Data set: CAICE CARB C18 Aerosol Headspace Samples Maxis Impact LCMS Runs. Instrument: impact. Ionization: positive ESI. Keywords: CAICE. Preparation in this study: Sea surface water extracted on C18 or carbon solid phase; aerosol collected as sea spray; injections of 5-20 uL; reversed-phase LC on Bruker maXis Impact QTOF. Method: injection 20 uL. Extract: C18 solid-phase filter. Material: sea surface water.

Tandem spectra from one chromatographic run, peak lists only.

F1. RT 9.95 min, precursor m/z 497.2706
104.989; 181 / 133.086; 181 / 159.077; 146 / 308.115; 213 / 309.113; 191 / 310.122; 251 / 345.966; 150 / 365.174; 197 / 441.217; 999 / 441.937; 153 / 442.219; 401 / 443.232; 156 / 446.278; 172 / 450.696; 146

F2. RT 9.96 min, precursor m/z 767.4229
102.126; 251 / 104.125; 59 / 149.096; 64 / 519.267; 556 / 520.261; 122 / 521.281; 67 / 683.269; 127 / 684.263; 94 / 685.375; 61 / 685.440; 999 / 686.444; 801 / 686.565; 89 / 687.450; 173 / 688.435; 92

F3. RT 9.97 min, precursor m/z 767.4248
102.129; 144 / 108.079; 165 / 171.143; 60 / 184.883; 65 / 519.273; 249 / 520.263; 187 / 521.265; 64 / 529.873; 64 / 601.270; 80 / 683.258; 114 / 684.267; 68 / 685.437; 999 / 686.443; 385 / 687.449; 156

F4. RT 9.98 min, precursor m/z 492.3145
171.085; 83 / 184.889; 219 / 211.998; 69 / 226.880; 74 / 248.717; 80 / 251.046; 313 / 307.112; 659 / 343.141; 84 / 363.174; 999 / 364.176; 174 / 365.180; 73 / 419.233; 135 / 420.238; 77 / 475.292; 76

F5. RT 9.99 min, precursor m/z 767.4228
102.127; 102 / 108.085; 67 / 131.101; 57 / 175.136; 68 / 417.763; 59 / 519.270; 103 / 520.263; 79 / 684.854; 65 / 685.436; 999 / 685.598; 59 / 686.443; 352 / 687.125; 54 / 687.442; 209 / 728.030; 61

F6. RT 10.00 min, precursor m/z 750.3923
346.795; 75 / 424.947; 81 / 519.263; 111 / 600.052; 76 / 633.237; 73 / 685.427; 84 / 686.446; 175 / 687.455; 134 / 693.366; 83 / 709.381; 999 / 710.382; 576 / 711.386; 509 / 712.389; 205 / 713.388; 73

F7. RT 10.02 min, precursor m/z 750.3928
124.082; 124 / 148.010; 109 / 223.119; 115 / 291.218; 103 / 295.342; 132 / 371.171; 103 / 685.433; 212 / 686.442; 145 / 709.387; 999 / 710.385; 655 / 711.381; 637 / 711.491; 111 / 712.388; 245 / 713.379; 117

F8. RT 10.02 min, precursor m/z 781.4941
111.867; 109 / 116.105; 106 / 119.060; 305 / 121.064; 140 / 122.096; 999 / 272.180; 148 / 343.013; 130 / 515.182; 143 / 551.054; 148 / 568.262; 109 / 677.251; 114 / 680.784; 122 / 702.466; 146 / 722.465; 109

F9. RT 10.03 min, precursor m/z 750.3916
104.985; 41 / 117.092; 41 / 185.173; 41 / 233.168; 40 / 407.306; 40 / 653.334; 68 / 685.439; 104 / 708.276; 46 / 709.384; 999 / 710.388; 272 / 711.380; 393 / 711.472; 46 / 712.369; 260 / 713.403; 87

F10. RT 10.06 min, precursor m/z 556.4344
133.089; 855 / 188.992; 697 / 205.086; 592 / 246.053; 644 / 254.245; 683 / 255.238; 946 / 282.292; 802 / 293.190; 605 / 304.911; 999 / 366.901; 618 / 473.342; 631 / 509.489; 631 / 553.377; 644 / 554.383; 644

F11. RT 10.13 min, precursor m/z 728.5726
133.084; 36 / 169.003; 19 / 169.197; 18 / 177.108; 18 / 685.437; 999 / 685.587; 30 / 686.440; 533 / 687.442; 178 / 687.517; 18 / 688.443; 68 / 688.496; 18 / 704.435; 19 / 711.566; 29 / 728.584; 27

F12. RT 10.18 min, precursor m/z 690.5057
133.084; 123 / 187.010; 73 / 211.069; 84 / 299.075; 89 / 364.877; 71 / 495.261; 109 / 518.147; 78 / 551.336; 126 / 607.389; 257 / 663.453; 83 / 686.443; 298 / 687.442; 999 / 688.445; 231 / 688.528; 165

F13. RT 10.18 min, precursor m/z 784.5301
119.061; 181 / 120.059; 171 / 122.097; 999 / 123.092; 128 / 124.089; 151 / 171.135; 106 / 185.130; 121 / 185.983; 96 / 191.168; 118 / 211.992; 126 / 233.196; 146 / 284.818; 96 / 737.460; 98 / 759.811; 131

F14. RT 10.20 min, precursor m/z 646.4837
144.112; 790 / 177.110; 805 / 210.022; 656 / 213.219; 701 / 227.203; 656 / 241.214; 641 / 288.945; 701 / 348.887; 761 / 389.832; 656 / 529.713; 701 / 540.435; 701 / 564.982; 820 / 566.443; 656 / 643.473; 999

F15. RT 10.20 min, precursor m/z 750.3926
186.988; 172 / 227.201; 300 / 236.986; 162 / 462.769; 152 / 464.147; 152 / 551.586; 165 / 608.342; 207 / 685.431; 234 / 709.260; 245 / 709.387; 999 / 710.391; 503 / 711.374; 706 / 711.699; 152 / 712.390; 510

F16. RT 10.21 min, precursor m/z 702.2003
223.065; 377 / 267.003; 231 / 281.054; 360 / 285.013; 190 / 297.085; 167 / 299.063; 374 / 300.065; 161 / 341.021; 248 / 355.073; 999 / 356.073; 407 / 357.070; 205 / 359.030; 289 / 371.104; 351 / 429.090; 290

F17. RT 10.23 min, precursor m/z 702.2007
149.047; 127 / 207.034; 129 / 223.066; 303 / 267.002; 178 / 281.054; 208 / 285.013; 236 / 299.064; 375 / 341.022; 321 / 355.071; 999 / 356.072; 372 / 357.072; 195 / 359.032; 222 / 371.103; 271 / 429.091; 157

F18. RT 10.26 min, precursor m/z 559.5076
163.039; 114 / 173.081; 134 / 184.892; 118 / 226.043; 118 / 264.865; 118 / 289.223; 118 / 301.066; 134 / 357.203; 118 / 378.227; 107 / 445.253; 114 / 519.259; 196 / 541.498; 118 / 556.459; 123 / 557.443; 999

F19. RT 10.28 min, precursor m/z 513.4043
129.994; 999 / 157.086; 718 / 184.891; 900 / 186.995; 633 / 187.026; 633 / 198.118; 690 / 247.130; 732 / 289.896; 619 / 359.206; 633 / 417.219; 718 / 431.147; 605 / 510.261; 633 / 510.831; 844 / 511.582; 802

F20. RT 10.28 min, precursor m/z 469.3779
142.947; 528 / 184.894; 471 / 185.891; 642 / 267.057; 471 / 288.256; 614 / 341.928; 571 / 385.187; 999 / 386.291; 699 / 387.182; 528 / 388.392; 799 / 390.276; 471 / 415.016; 500 / 445.665; 628 / 467.357; 485

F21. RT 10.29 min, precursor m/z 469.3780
184.891; 999 / 190.010; 268 / 203.114; 257 / 204.924; 297 / 209.996; 268 / 212.858; 217 / 225.054; 240 / 256.240; 217 / 258.221; 268 / 294.065; 217 / 299.316; 217 / 303.992; 217 / 385.168; 211 / 415.250; 240

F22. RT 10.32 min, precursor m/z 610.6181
68.082; 96 / 255.235; 99 / 281.298; 385 / 282.279; 599 / 283.287; 99 / 299.309; 301 / 300.318; 118 / 309.332; 193 / 310.312; 999 / 311.312; 198 / 327.339; 539 / 565.566; 289 / 566.567; 181 / 607.506; 103

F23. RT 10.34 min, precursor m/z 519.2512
123.118; 556 / 149.078; 624 / 182.898; 511 / 193.084; 511 / 224.880; 534 / 225.892; 534 / 226.892; 545 / 251.979; 522 / 321.363; 556 / 357.152; 703 / 363.173; 999 / 371.159; 545 / 438.235; 613 / 517.371; 783

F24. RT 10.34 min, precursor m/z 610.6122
173.154; 129 / 177.111; 169 / 234.874; 119 / 281.301; 290 / 282.281; 602 / 283.283; 160 / 284.292; 123 / 299.309; 608 / 309.328; 304 / 310.311; 999 / 311.313; 372 / 327.339; 442 / 565.572; 349 / 566.563; 308

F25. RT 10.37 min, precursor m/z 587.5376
184.888; 683 / 216.826; 618 / 227.039; 801 / 227.206; 815 / 283.292; 670 / 301.912; 631 / 343.140; 605 / 382.167; 670 / 503.492; 657 / 508.959; 670 / 538.518; 920 / 584.864; 670 / 585.523; 999 / 585.889; 868

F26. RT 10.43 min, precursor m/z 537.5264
104.993; 46 / 129.987; 59 / 184.888; 42 / 187.000; 76 / 254.254; 41 / 281.297; 120 / 282.283; 999 / 283.284; 188 / 284.290; 53 / 293.992; 57 / 297.294; 47 / 299.308; 179 / 300.312; 38 / 371.165; 42

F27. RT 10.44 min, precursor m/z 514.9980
104.993; 416 / 133.087; 258 / 184.891; 999 / 185.889; 200 / 186.997; 858 / 195.110; 229 / 223.102; 200 / 224.882; 216 / 266.894; 558 / 268.930; 200 / 269.000; 861 / 306.892; 287 / 373.890; 241 / 513.413; 346

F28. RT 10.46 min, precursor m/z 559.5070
129.983; 333 / 171.136; 326 / 184.888; 999 / 196.945; 347 / 225.035; 415 / 235.218; 347 / 250.016; 353 / 324.300; 381 / 353.738; 394 / 510.839; 381 / 516.387; 428 / 549.854; 353 / 557.443; 781 / 557.516; 483

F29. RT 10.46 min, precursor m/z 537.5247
129.990; 73 / 184.892; 113 / 211.995; 88 / 227.203; 58 / 266.894; 101 / 266.978; 56 / 281.299; 390 / 282.285; 999 / 283.289; 279 / 284.288; 117 / 294.000; 98 / 299.313; 336 / 310.314; 74 / 497.287; 61

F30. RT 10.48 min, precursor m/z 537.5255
104.992; 100 / 129.988; 65 / 184.891; 64 / 187.000; 132 / 211.998; 71 / 254.264; 101 / 269.010; 92 / 281.302; 161 / 282.283; 999 / 283.288; 232 / 294.007; 97 / 299.310; 144 / 371.163; 105 / 378.849; 58

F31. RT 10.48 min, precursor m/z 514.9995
104.992; 544 / 105.998; 78 / 184.893; 191 / 184.982; 65 / 186.905; 67 / 186.999; 999 / 188.001; 81 / 266.899; 192 / 269.003; 567 / 269.075; 65 / 270.010; 68 / 346.790; 102 / 474.828; 61 / 513.421; 57

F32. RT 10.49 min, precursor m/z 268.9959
72.923; 73 / 104.993; 999 / 105.993; 131 / 118.073; 78 / 134.088; 65 / 140.998; 70 / 172.142; 81 / 184.989; 84 / 186.997; 177 / 188.002; 66 / 238.131; 78 / 240.241; 73 / 267.191; 71 / 267.287; 73

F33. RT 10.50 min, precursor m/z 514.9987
104.993; 423 / 182.894; 54 / 184.892; 203 / 184.973; 46 / 186.999; 999 / 188.004; 106 / 224.893; 44 / 266.897; 71 / 267.899; 44 / 269.002; 605 / 270.004; 82 / 305.144; 45 / 315.029; 47 / 456.374; 43

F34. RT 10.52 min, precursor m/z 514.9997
104.993; 361 / 184.894; 130 / 185.896; 38 / 186.893; 44 / 187.000; 999 / 188.002; 61 / 266.899; 99 / 269.005; 584 / 270.008; 64 / 271.012; 34 / 395.796; 28 / 486.408; 27 / 513.412; 37 / 513.475; 33

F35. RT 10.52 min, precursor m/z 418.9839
90.984; 153 / 104.993; 999 / 105.997; 137 / 172.985; 260 / 184.891; 189 / 186.999; 736 / 189.005; 126 / 205.086; 107 / 233.083; 126 / 254.988; 348 / 255.989; 107 / 269.000; 148 / 307.912; 145 / 339.018; 126

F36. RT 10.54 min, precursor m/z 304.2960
48.967; 53 / 69.063; 63 / 85.954; 59 / 91.055; 270 / 126.882; 62 / 136.116; 91 / 140.970; 52 / 142.972; 55 / 164.925; 59 / 193.983; 76 / 212.242; 999 / 213.242; 155 / 269.108; 71 / 289.179; 62

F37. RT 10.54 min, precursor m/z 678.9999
104.994; 134 / 184.893; 76 / 186.999; 531 / 187.997; 48 / 266.897; 101 / 269.004; 999 / 270.008; 102 / 348.899; 151 / 433.011; 231 / 519.276; 46 / 551.339; 109 / 607.395; 113 / 663.461; 68 / 664.468; 62

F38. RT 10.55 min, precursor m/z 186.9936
104.995; 999 / 119.082; 116 / 129.068; 138 / 130.896; 148 / 133.967; 145 / 146.097; 125 / 158.112; 123 / 159.099; 214 / 160.097; 219 / 171.107; 320 / 172.104; 121 / 173.113; 217 / 174.115; 271 / 174.993; 165

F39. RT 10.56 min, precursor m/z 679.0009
104.993; 105 / 187.000; 630 / 188.001; 35 / 266.899; 95 / 269.006; 999 / 270.007; 149 / 271.009; 34 / 348.906; 45 / 349.902; 46 / 351.011; 95 / 430.907; 45 / 433.014; 130 / 515.018; 34 / 551.326; 45

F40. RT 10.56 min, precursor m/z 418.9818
104.994; 912 / 105.998; 68 / 144.948; 80 / 172.984; 281 / 184.119; 74 / 187.001; 999 / 187.205; 65 / 188.006; 142 / 189.005; 70 / 254.987; 105 / 269.006; 176 / 319.227; 78 / 337.235; 74 / 361.170; 80

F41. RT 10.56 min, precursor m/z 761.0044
104.992; 99 / 187.000; 335 / 188.000; 48 / 266.895; 70 / 269.006; 999 / 270.008; 81 / 348.900; 74 / 351.003; 39 / 430.905; 47 / 433.015; 194 / 434.018; 39 / 512.913; 44 / 515.018; 69 / 594.901; 41

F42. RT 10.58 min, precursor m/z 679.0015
104.993; 112 / 187.000; 584 / 188.005; 20 / 266.898; 51 / 269.005; 999 / 270.007; 64 / 271.007; 19 / 348.900; 40 / 351.010; 60 / 430.907; 18 / 433.011; 151 / 434.017; 30 / 512.917; 35 / 515.006; 28

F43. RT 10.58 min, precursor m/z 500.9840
49.993; 43 / 90.976; 33 / 104.929; 35 / 104.993; 393 / 106.001; 40 / 144.940; 37 / 164.953; 42 / 172.982; 147 / 186.999; 999 / 254.989; 195 / 266.898; 33 / 269.004; 406 / 270.005; 53 / 396.278; 36

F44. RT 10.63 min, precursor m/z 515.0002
104.993; 408 / 105.993; 14 / 184.892; 19 / 186.998; 999 / 188.000; 61 / 189.002; 12 / 266.896; 16 / 269.001; 453 / 270.007; 42 / 271.008; 10

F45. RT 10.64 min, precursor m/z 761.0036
104.992; 96 / 186.997; 366 / 188.001; 30 / 202.967; 24 / 266.900; 17 / 269.002; 999 / 270.005; 44 / 271.008; 19 / 348.896; 41 / 351.003; 103 / 433.007; 215 / 434.009; 25 / 512.905; 20 / 515.010; 65

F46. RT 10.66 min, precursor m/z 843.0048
104.994; 39 / 186.998; 218 / 254.984; 33 / 266.903; 25 / 269.002; 999 / 270.006; 85 / 348.899; 32 / 351.006; 75 / 430.904; 32 / 433.007; 326 / 512.896; 30 / 515.012; 119 / 516.026; 27 / 597.000; 33

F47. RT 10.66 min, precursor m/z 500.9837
102.964; 33 / 104.992; 709 / 134.048; 29 / 172.981; 135 / 186.998; 999 / 187.999; 54 / 188.997; 43 / 215.934; 30 / 254.986; 162 / 255.992; 42 / 269.001; 294 / 270.001; 56 / 366.936; 29 / 379.180; 29

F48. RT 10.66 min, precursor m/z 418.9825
90.975; 52 / 104.943; 46 / 104.993; 964 / 105.019; 53 / 144.870; 68 / 161.032; 70 / 172.984; 155 / 184.892; 61 / 186.997; 999 / 188.009; 79 / 254.989; 208 / 255.989; 69 / 269.005; 98 / 379.122; 61

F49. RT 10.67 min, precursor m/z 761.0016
104.992; 74 / 186.998; 469 / 188.001; 48 / 254.985; 24 / 269.002; 999 / 270.008; 114 / 271.006; 42 / 280.955; 38 / 351.006; 97 / 362.975; 31 / 430.901; 28 / 433.010; 215 / 434.012; 34 / 515.013; 54

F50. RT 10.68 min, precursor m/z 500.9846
72.996; 50 / 80.922; 47 / 104.994; 571 / 172.980; 172 / 185.179; 46 / 186.998; 999 / 188.005; 81 / 254.986; 277 / 256.000; 57 / 269.000; 472 / 270.010; 90 / 336.985; 74 / 360.927; 54 / 463.117; 52

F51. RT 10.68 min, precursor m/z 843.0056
186.997; 273 / 254.993; 39 / 269.002; 999 / 270.004; 153 / 280.956; 38 / 351.004; 104 / 352.010; 37 / 433.007; 378 / 434.008; 79 / 512.908; 35 / 515.014; 203 / 516.014; 45 / 516.990; 37 / 597.003; 42

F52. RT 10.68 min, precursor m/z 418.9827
68.894; 109 / 104.992; 857 / 105.999; 158 / 164.092; 109 / 172.984; 317 / 186.947; 130 / 186.996; 999 / 244.953; 119 / 254.989; 324 / 256.002; 116 / 256.916; 112 / 269.000; 140 / 269.999; 133 / 341.282; 107

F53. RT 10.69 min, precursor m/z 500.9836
104.992; 596 / 172.983; 132 / 186.997; 999 / 188.002; 131 / 254.984; 276 / 256.970; 112 / 262.983; 125 / 263.039; 78 / 268.999; 237 / 270.004; 123 / 292.992; 90 / 338.975; 113 / 344.995; 86 / 420.976; 147

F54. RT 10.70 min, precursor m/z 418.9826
104.992; 999 / 105.994; 85 / 172.982; 145 / 180.981; 175 / 184.890; 141 / 186.997; 599 / 187.999; 115 / 189.087; 94 / 233.117; 96 / 254.983; 173 / 256.965; 134 / 262.992; 158 / 269.005; 189 / 337.095; 90

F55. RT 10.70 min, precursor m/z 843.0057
104.995; 227 / 186.997; 460 / 254.988; 131 / 269.002; 999 / 270.002; 270 / 345.000; 138 / 351.005; 108 / 365.963; 131 / 430.887; 157 / 433.006; 530 / 512.913; 138 / 515.009; 202 / 516.011; 187 / 662.967; 104

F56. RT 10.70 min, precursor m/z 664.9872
104.992; 401 / 184.894; 189 / 186.996; 804 / 254.986; 256 / 262.984; 403 / 269.001; 999 / 338.972; 446 / 344.987; 380 / 348.898; 130 / 356.982; 248 / 420.969; 563 / 433.011; 146 / 506.928; 146 / 622.040; 222

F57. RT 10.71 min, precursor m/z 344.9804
104.992; 999 / 149.158; 115 / 180.980; 175 / 182.909; 82 / 198.996; 82 / 226.027; 75 / 241.009; 98 / 253.902; 91 / 260.959; 82 / 260.982; 98 / 262.982; 555 / 263.981; 157 / 266.982; 93 / 278.969; 112

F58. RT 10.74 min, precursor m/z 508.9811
68.968; 78 / 104.991; 357 / 180.983; 79 / 198.989; 133 / 256.968; 75 / 261.959; 78 / 262.982; 999 / 264.951; 75 / 266.976; 78 / 338.969; 108 / 344.986; 286 / 346.007; 85 / 356.987; 95 / 360.961; 107

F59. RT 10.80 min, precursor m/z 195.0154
98.972; 209 / 111.985; 175 / 114.947; 362 / 128.962; 146 / 132.960; 999 / 135.965; 107 / 142.954; 515 / 150.971; 338 / 151.969; 100 / 155.974; 473 / 156.891; 192 / 173.985; 188 / 180.967; 107 / 188.870; 118
